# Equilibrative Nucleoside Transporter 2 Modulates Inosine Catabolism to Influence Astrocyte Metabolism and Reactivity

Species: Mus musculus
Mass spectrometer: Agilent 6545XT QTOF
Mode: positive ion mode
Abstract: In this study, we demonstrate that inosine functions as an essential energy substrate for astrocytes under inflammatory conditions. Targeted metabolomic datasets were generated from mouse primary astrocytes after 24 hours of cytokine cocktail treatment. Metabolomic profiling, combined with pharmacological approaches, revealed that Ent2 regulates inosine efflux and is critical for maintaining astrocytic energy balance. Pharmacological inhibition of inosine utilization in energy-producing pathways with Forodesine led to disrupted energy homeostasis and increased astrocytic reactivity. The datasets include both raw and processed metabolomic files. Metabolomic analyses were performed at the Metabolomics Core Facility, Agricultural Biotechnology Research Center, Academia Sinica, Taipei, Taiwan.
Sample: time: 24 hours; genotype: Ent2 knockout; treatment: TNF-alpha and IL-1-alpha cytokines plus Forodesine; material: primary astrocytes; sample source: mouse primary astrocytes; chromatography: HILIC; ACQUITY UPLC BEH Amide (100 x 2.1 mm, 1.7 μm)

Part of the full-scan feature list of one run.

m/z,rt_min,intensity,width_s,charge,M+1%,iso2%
93.070,1.80,5.4e2,17,-,-,-
106.087,1.80,4.4e2,10,-,-,-
339.140,1.80,2.9e2,3,-,-,-
103.955,1.81,1.3e3,11,-,-,-
121.101,1.81,5.5e2,14,-,-,-
211.135,1.81,4.4e2,12,-,-,-
132.102,1.81,3.3e2,7,-,-,-
167.106,1.82,8.8e2,12,-,-,-
83.050,1.82,3.0e2,6,-,-,-
70.065,1.83,5.1e2,11,-,-,-
198.197,1.83,4.8e2,3,-,-,-
86.096,1.83,1.4e3,37,-,-,-
115.123,1.83,1.3e3,15,-,-,-
210.133,1.83,1.1e3,10,-,-,-
93.044,1.83,9.1e2,8,-,-,-
86.070,1.83,6.4e2,8,-,-,-
196.144,1.83,6.0e2,6,-,-,-
157.169,1.83,5.3e2,17,-,-,-
228.193,1.83,4.6e2,14,-,-,-
157.134,1.83,4.4e2,4,-,-,-
95.060,1.83,3.4e2,6,-,-,-
98.072,1.83,3.3e2,7,-,-,-
59.049,1.83,2.9e2,6,-,-,-
95.049,1.83,2.7e2,5,-,-,-
193.122,1.83,2.6e2,5,-,-,-
96.080,1.84,3.5e2,5,-,-,-
122.081,1.85,1.3e3,9,-,-,-
101.060,1.85,8.1e2,12,-,-,-
113.060,1.85,7.3e2,12,-,-,-
99.044,1.85,6.6e2,15,-,-,-
83.085,1.85,6.4e2,6,-,-,-
225.132,1.85,5.0e2,17,-,-,-
110.096,1.85,4.5e2,32,-,-,-
119.087,1.85,4.5e2,14,-,-,-
195.137,1.85,3.4e2,13,-,-,-
86.060,1.86,1.3e3,15,-,-,-
104.071,1.86,1.2e3,8,-,-,-
376.183,1.86,1.1e3,3,-,-,-
100.113,1.86,7.3e2,5,-,-,-
117.110,1.86,5.4e2,12,-,-,-
55.054,1.86,5.2e2,6,-,-,-
85.065,1.86,4.8e2,12,-,-,-
141.091,1.86,4.5e2,13,-,-,-
226.180,1.86,3.5e2,7,-,-,-
185.119,1.86,3.0e2,3,-,-,-
251.982,1.86,2.9e2,4,-,-,-
123.081,1.87,1.4e3,15,-,-,-
213.068,1.87,1.2e3,3,-,-,-
80.948,1.87,9.7e2,3,-,-,-
129.102,1.87,7.5e2,4,-,-,-
399.346,1.87,7.2e2,9,-,-,-
175.002,1.87,6.7e2,5,-,-,-
253.061,1.87,6.2e2,2,-,-,-
139.075,1.87,6.2e2,16,-,-,-
153.091,1.87,5.2e2,15,-,-,-
155.070,1.87,4.9e2,12,-,-,-
189.073,1.87,4.3e2,2,-,-,-
122.096,1.87,3.8e2,12,-,-,-
155.107,1.87,3.8e2,13,-,-,-
231.080,1.88,1.5e3,4,-,-,-
272.185,1.88,1.2e3,6,-,-,-
352.044,1.88,6.6e2,3,-,-,-
169.086,1.88,6.1e2,12,-,-,-
118.123,1.88,5.6e2,5,-,-,-
207.025,1.88,5.0e2,2,-,-,-
158.027,1.88,4.2e2,9,-,-,-
123.116,1.88,3.7e2,12,-,-,-
98.920,1.88,3.6e2,2,-,-,-
493.398,1.88,3.1e2,3,-,-,-
97.065,1.88,1.4e3,14,-,-,-
201.087,1.88,1.2e3,4,-,-,-
181.999,1.88,1.1e3,2,-,-,-
185.165,1.88,1.1e3,4,-,-,-
112.895,1.88,8.8e2,3,-,-,-
120.020,1.88,8.3e2,5,-,-,-
183.996,1.88,8.3e2,2,-,-,-
96.922,1.88,8.1e2,3,-,-,-
244.011,1.88,6.1e2,7,-,-,-
128.071,1.88,6.0e2,10,-,-,-
109.101,1.88,5.2e2,15,-,-,-
240.101,1.88,5.1e2,5,-,-,-
183.102,1.88,5.0e2,14,-,-,-
427.377,1.88,4.9e2,13,-,-,-
193.994,1.88,4.9e2,3,-,-,-
111.043,1.88,4.9e2,6,-,-,-
290.002,1.88,3.8e2,2,-,-,-
250.987,1.88,3.7e2,6,-,-,-
330.056,1.88,3.5e2,3,-,-,-
85.050,1.88,3.1e2,2,-,-,-
159.059,1.89,9.0e2,3,-,-,-
77.038,1.89,8.6e2,16,-,-,-
118.066,1.89,8.5e2,5,-,-,-
141.010,1.89,8.5e2,3,-,-,-
91.054,1.89,7.4e2,8,-,-,-
391.284,1.89,6.9e2,5,-,-,-
99.055,1.89,6.8e2,5,-,-,-
225.035,1.89,6.7e2,3,-,-,-
183.021,1.89,6.4e2,2,-,-,-
425.362,1.89,5.3e2,10,-,-,-
165.010,1.89,4.7e2,3,-,-,-
85.028,1.89,4.6e2,4,-,-,-
343.006,1.89,4.3e2,2,-,-,-
446.053,1.90,1.2e3,5,-,-,-
713.065,1.90,1.1e3,4,-,-,-
711.067,1.90,8.9e2,5,-,-,-
499.056,1.90,7.7e2,5,-,-,-
497.059,1.90,6.8e2,4,-,-,-
501.053,1.90,6.3e2,4,-,-,-
709.071,1.90,4.6e2,3,-,-,-
442.058,1.90,4.5e2,4,-,-,-
717.059,1.90,4.0e2,4,-,-,-
391.053,1.91,1.1e3,6,-,-,-
444.055,1.91,1.1e3,5,-,-,-
393.050,1.91,8.6e2,7,-,-,-
715.062,1.91,7.6e2,4,-,-,-
448.050,1.91,7.3e2,5,-,-,-
1194.086,1.92,6.4e2,13,-,-,-
395.047,1.92,4.9e2,9,-,-,-
389.056,1.92,3.6e2,5,-,-,-
552.058,1.93,3.9e2,10,-,-,-
339.048,1.93,3.4e2,3,-,-,-
342.044,1.94,8.0e2,16,-,-,-
1192.088,1.94,4.8e2,13,-,-,-
553.057,1.96,3.2e2,10,-,-,-
1196.082,1.98,5.7e2,13,-,-,-
1190.091,2.00,3.4e2,7,-,-,-
124.041,2.02,1.1e3,13,-,-,-
73.034,2.04,3.8e2,11,-,-,-
1198.079,2.05,3.8e2,11,-,-,-
141.067,2.08,1.5e3,13,-,-,-
143.063,2.08,9.8e2,15,-,-,-
181.038,2.08,1.5e3,16,-,-,-
107.087,2.08,9.9e2,19,-,-,-
289.040,2.08,6.5e2,14,-,-,-
126.037,2.08,6.3e2,15,-,-,-
71.037,2.09,1.1e3,15,-,-,-
336.052,2.09,1.1e3,16,-,-,-
196.067,2.09,8.1e2,10,-,-,-
246.170,2.09,3.4e2,5,-,-,-
230.046,2.10,1.5e3,14,-,-,-
90.061,2.10,9.0e2,15,-,-,-
234.040,2.10,8.7e2,13,-,-,-
194.070,2.10,7.1e2,12,-,-,-
249.070,2.10,3.9e2,11,-,-,-
150.022,2.11,8.2e2,3,-,-,-
233.004,2.12,5.8e2,4,-,-,-
247.073,2.12,4.0e2,7,-,-,-
358.978,2.12,3.8e2,4,-,-,-
81.913,2.12,3.4e2,14,-,-,-
112.051,2.13,9.9e2,6,-,-,-
110.045,2.13,9.1e2,5,-,-,-
343.005,2.13,8.4e2,5,-,-,-
186.953,2.13,5.7e2,5,-,-,-
341.008,2.13,4.0e2,4,-,-,-
126.020,2.13,3.8e2,4,-,-,-
108.044,2.13,3.7e2,6,-,-,-
244.152,2.13,3.4e2,4,-,-,-
115.002,2.13,3.1e2,2,-,-,-
290.002,2.13,8.1e2,5,-,-,-
345.001,2.13,6.8e2,6,-,-,-
236.999,2.13,6.3e2,4,-,-,-
291.998,2.13,6.2e2,5,-,-,-
288.005,2.13,6.1e2,5,-,-,-
199.970,2.13,5.3e2,4,-,-,-
93.019,2.13,5.1e2,4,-,-,-
185.993,2.13,4.6e2,5,-,-,-
197.002,2.13,3.6e2,3,-,-,-
360.975,2.13,3.5e2,2,-,-,-
274.086,2.13,3.2e2,2,-,-,-
399.346,2.14,7.7e2,19,-,-,-
169.086,2.14,7.5e2,21,-,-,-
197.973,2.14,6.3e2,5,-,-,-
85.910,2.14,5.9e2,28,-,-,-
182.081,2.14,5.8e2,20,-,-,-
235.002,2.14,4.7e2,4,-,-,-
204.925,2.14,4.3e2,4,-,-,-
57.043,2.14,4.3e2,5,-,-,-
165.054,2.14,4.0e2,6,-,-,-
349.957,2.14,3.6e2,2,-,-,-
346.999,2.14,3.0e2,3,-,-,-
109.101,2.15,7.9e2,20,-,-,-
427.377,2.15,6.4e2,19,-,-,-
188.951,2.15,5.5e2,5,-,-,-
202.927,2.15,3.9e2,5,-,-,-
347.961,2.15,3.5e2,3,-,-,-
294.958,2.15,2.8e2,2,-,-,-
152.070,2.16,7.3e2,4,-,-,-
281.189,2.16,6.9e2,6,-,-,-
111.044,2.16,6.3e2,19,-,-,-
78.985,2.16,5.6e2,11,-,-,-
402.233,2.16,5.3e2,5,-,-,-
231.135,2.17,1.2e3,8,-,-,-
637.383,2.17,1.2e3,5,1,36,-
95.086,2.17,1.1e3,20,-,-,-
96.922,2.17,7.3e2,11,-,-,-
127.075,2.17,6.3e2,21,-,-,-
89.042,2.17,5.9e2,6,-,-,-
425.362,2.17,4.5e2,19,-,-,-
96.056,2.17,4.1e2,3,-,-,-
74.060,2.17,4.0e2,6,-,-,-
